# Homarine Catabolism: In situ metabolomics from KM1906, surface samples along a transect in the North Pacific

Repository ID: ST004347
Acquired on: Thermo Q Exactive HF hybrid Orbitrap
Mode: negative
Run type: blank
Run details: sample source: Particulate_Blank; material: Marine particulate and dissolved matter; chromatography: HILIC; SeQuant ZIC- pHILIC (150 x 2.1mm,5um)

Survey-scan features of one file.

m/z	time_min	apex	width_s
120.019	21.08	1.4e5	6
94.029	21.08	1.1e5	6
212.017	21.08	1.1e5	27
191.093	21.08	7.2e4	22
218.068	21.08	6.4e4	4
135.035	21.08	6.3e4	22
153.030	21.08	5.6e4	16
133.051	21.10	3.6e5	26
110.035	21.10	3.5e5	25
123.055	21.10	3.3e5	25
82.040	21.10	3.1e5	6
137.035	21.10	2.5e5	24
111.019	21.10	2.4e5	6
177.077	21.10	2.1e5	7
161.046	21.10	2.0e5	17
146.035	21.10	1.9e5	8
96.008	21.10	1.9e5	24
75.008	21.10	1.9e5	30
139.050	21.10	1.8e5	13
150.030	21.10	1.6e5	5
140.046	21.10	1.5e5	24
94.003	21.10	1.4e5	12
211.911	21.10	1.3e5	14
160.062	21.10	1.3e5	18
179.057	21.10	9.9e4	19
151.050	21.10	9.6e4	16
212.235	21.10	9.4e4	14
159.030	21.10	8.5e4	14
158.071	21.10	8.4e4	14
154.061	21.10	7.9e4	24
164.082	21.10	7.9e4	15
176.057	21.10	7.7e4	14
174.078	21.10	7.6e4	5
225.089	21.10	7.3e4	27
199.062	21.10	6.6e4	19
195.947	21.10	6.4e4	10
97.003	21.10	6.1e4	7
94.040	21.10	5.9e4	6
136.939	21.10	5.8e4	20
123.030	21.10	4.6e4	6
93.045	21.10	4.2e4	6
61.017	21.11	2.4e5	8
113.034	21.11	1.7e5	7
84.019	21.11	1.4e5	8
190.073	21.11	1.4e5	20
116.949	21.11	4.4e4	10
141.000	21.13	2.1e5	33
61.001	21.13	1.9e5	5
212.134	21.13	8.0e4	10
112.984	21.13	4.7e4	11
123.927	21.13	3.8e4	8
114.935	21.14	3.9e4	10
257.947	21.16	6.1e4	21
92.049	21.17	2.3e5	61
174.954	21.17	8.2e4	18
221.943	21.17	7.3e4	24
146.024	21.17	4.9e4	6
157.997	21.17	4.7e4	11
123.973	21.17	4.5e4	8
215.068	21.19	5.8e4	13
212.132	21.20	1.0e5	16
200.057	21.20	9.7e4	30
183.067	21.20	8.8e4	19
230.967	21.20	8.1e4	24
185.046	21.20	7.6e4	9
211.073	21.20	6.1e4	18
135.019	21.22	8.1e4	19
162.078	21.22	6.6e4	10
238.949	21.22	6.3e4	17
139.937	21.23	6.2e4	9
217.072	21.23	6.0e4	11
123.901	21.23	5.9e4	12
244.925	21.23	4.4e4	5
311.897	21.25	7.1e4	23
183.956	21.25	4.9e4	15
116.019	21.26	4.6e4	5
115.075	21.28	3.2e5	98
228.070	21.28	9.9e4	52
310.897	21.28	4.5e4	5
170.027	21.28	4.4e4	6
227.007	21.29	9.1e4	19
115.029	21.29	7.2e4	9
191.093	21.29	6.9e4	16
93.018	21.29	4.8e4	16
103.039	21.31	7.0e4	25
221.445	21.32	6.7e4	14
164.065	21.32	4.2e4	12
71.013	21.34	8.1e4	65
158.963	21.34	7.1e4	9
199.073	21.34	4.6e4	9
117.928	21.34	3.9e4	9
205.073	21.35	1.4e5	13
162.967	21.35	7.0e4	12
203.057	21.35	6.4e4	30
241.084	21.35	5.4e4	11
159.030	21.35	4.7e4	9
98.955	21.35	4.4e4	18
95.024	21.37	3.2e5	17
125.035	21.37	3.2e5	19
98.024	21.37	3.1e5	27
111.055	21.37	2.6e5	10
99.019	21.37	2.3e5	10
114.019	21.37	1.8e5	10
110.043	21.37	1.4e5	39
134.071	21.37	1.3e5	10
176.046	21.37	8.2e4	16
162.078	21.37	7.3e4	8
97.003	21.37	6.3e4	6
123.038	21.37	6.1e4	8
165.018	21.37	5.7e4	7
155.045	21.37	5.3e4	16
125.071	21.37	4.5e4	7
219.088	21.37	4.4e4	11
67.029	21.38	1.6e5	14
230.105	21.38	5.7e4	14
176.057	21.38	5.5e4	12
196.062	21.38	4.9e4	10
310.897	21.40	5.6e4	7
101.034	21.40	5.2e4	8
123.971	21.40	4.0e4	14
95.060	21.40	3.6e4	7
69.008	21.41	2.1e5	10
157.086	21.41	7.2e4	9
250.963	21.41	6.9e4	16
61.036	21.41	5.4e4	5
158.035	21.43	1.0e5	39
151.050	21.43	9.2e4	17
158.046	21.43	8.6e4	12
180.077	21.43	8.0e4	12
146.054	21.43	7.9e4	6
117.020	21.43	6.9e4	5
80.011	21.43	6.7e4	30
195.906	21.43	5.5e4	11
123.901	21.43	5.0e4	5
253.924	21.43	4.8e4	10
138.066	21.44	2.5e5	14
164.046	21.44	1.9e5	8
173.046	21.44	1.8e5	19
129.029	21.44	7.6e4	41
168.077	21.44	7.4e4	5
168.041	21.44	6.2e4	14
288.958	21.44	6.1e4	38
182.056	21.44	5.4e4	6
126.030	21.44	5.4e4	14
153.030	21.44	3.9e4	9
254.923	21.46	7.2e4	4
116.034	21.46	5.1e4	8
134.986	21.49	4.9e4	6
116.949	21.52	5.4e4	29
123.926	21.52	4.1e4	10
158.976	21.52	3.5e4	5
158.963	21.53	7.2e4	28
61.001	21.55	1.8e5	9
87.019	21.55	6.3e4	9
90.009	21.56	2.8e5	5
119.024	21.56	2.2e5	10
172.062	21.56	1.6e5	14
120.019	21.56	1.3e5	26
89.013	21.56	1.2e5	16
191.057	21.56	1.1e5	24
183.067	21.56	1.0e5	22
112.039	21.56	8.8e4	18
203.057	21.56	7.4e4	18
200.094	21.56	7.3e4	6
156.056	21.56	7.1e4	62
199.062	21.56	6.6e4	5
115.029	21.56	5.9e4	8
135.019	21.56	5.5e4	15
112.003	21.56	5.2e4	10
61.036	21.56	4.9e4	6
138.066	21.58	2.1e5	21
202.073	21.58	1.5e5	21
137.054	21.58	6.4e4	5
254.425	21.58	6.2e4	8
185.083	21.59	8.6e4	17
143.070	21.59	7.6e4	18
162.967	21.59	7.1e4	14
310.897	21.59	6.7e4	6
195.947	21.59	6.0e4	10
194.969	21.59	5.9e4	5
76.987	21.59	5.5e4	7
180.077	21.61	5.5e4	9
255.923	21.61	4.8e4	6
135.067	21.63	9.6e4	14
191.093	21.63	8.3e4	24
172.051	21.63	6.6e4	11
114.934	21.63	6.0e4	7
154.061	21.63	5.9e4	22
204.089	21.63	5.6e4	6
116.034	21.63	5.5e4	5
139.937	21.63	5.0e4	16
325.184	21.63	4.5e4	6
61.017	21.64	3.2e5	7
82.040	21.64	2.7e5	9
113.034	21.64	1.4e5	15
212.235	21.64	9.0e4	12
128.034	21.64	4.6e4	9
182.056	21.64	4.0e4	7
66.008	21.66	3.6e5	10
61.017	21.66	1.7e5	5
94.029	21.66	1.2e5	25
108.056	21.66	1.2e5	15
108.039	21.66	7.9e4	26
132.019	21.66	7.8e4	63
104.024	21.66	7.7e4	18
158.046	21.66	7.3e4	13
180.957	21.66	7.3e4	91
200.057	21.66	7.2e4	22
203.093	21.66	7.1e4	13
146.054	21.66	4.8e4	7
221.943	21.69	6.1e4	12
257.947	21.69	5.5e4	14
214.080	21.70	3.7e5	39
174.067	21.70	1.1e5	17
164.082	21.70	9.9e4	44
258.944	21.70	5.3e4	10
212.018	21.72	9.8e4	25
111.936	21.72	6.5e4	17
196.447	21.72	5.4e4	6
199.073	21.72	4.8e4	6
93.033	21.73	2.5e5	122
159.011	21.73	4.5e4	12
225.089	21.75	8.3e4	32
93.019	21.75	7.3e4	18
92.032	21.75	6.7e4	14
146.054	21.75	6.5e4	10
117.928	21.75	5.5e4	6
143.070	21.76	5.6e4	7
116.034	21.76	4.7e4	5
72.008	21.78	7.0e4	33
311.897	21.79	6.0e4	12
230.967	21.79	5.8e4	19
228.089	21.81	8.6e4	22
110.024	21.81	7.7e4	18
227.011	21.81	7.0e4	24
63.961	21.82	4.3e4	18
110.035	21.84	3.2e5	24
121.040	21.84	2.8e5	24
138.030	21.84	1.5e5	11
147.030	21.84	8.6e4	52
165.041	21.84	8.4e4	10
151.062	21.84	7.3e4	22
97.003	21.84	6.2e4	10
93.008	21.85	2.8e5	25
161.046	21.85	2.6e5	6
149.035	21.85	8.8e4	14
151.050	21.85	8.2e4	9
115.029	21.85	5.5e4	12
217.072	21.85	5.3e4	9
188.093	21.85	4.4e4	10
221.943	21.87	5.4e4	8
195.905	21.90	7.8e4	6
172.051	21.90	5.5e4	6
212.132	21.91	1.0e5	29
221.445	21.91	8.7e4	11
204.088	21.91	8.5e4	8
135.035	21.91	6.5e4	7
159.011	21.91	4.5e4	9
71.013	21.93	6.3e4	30
107.037	21.93	5.9e4	13
78.918	21.93	5.0e4	10
146.024	21.94	4.5e4	7
129.091	21.96	1.6e5	11
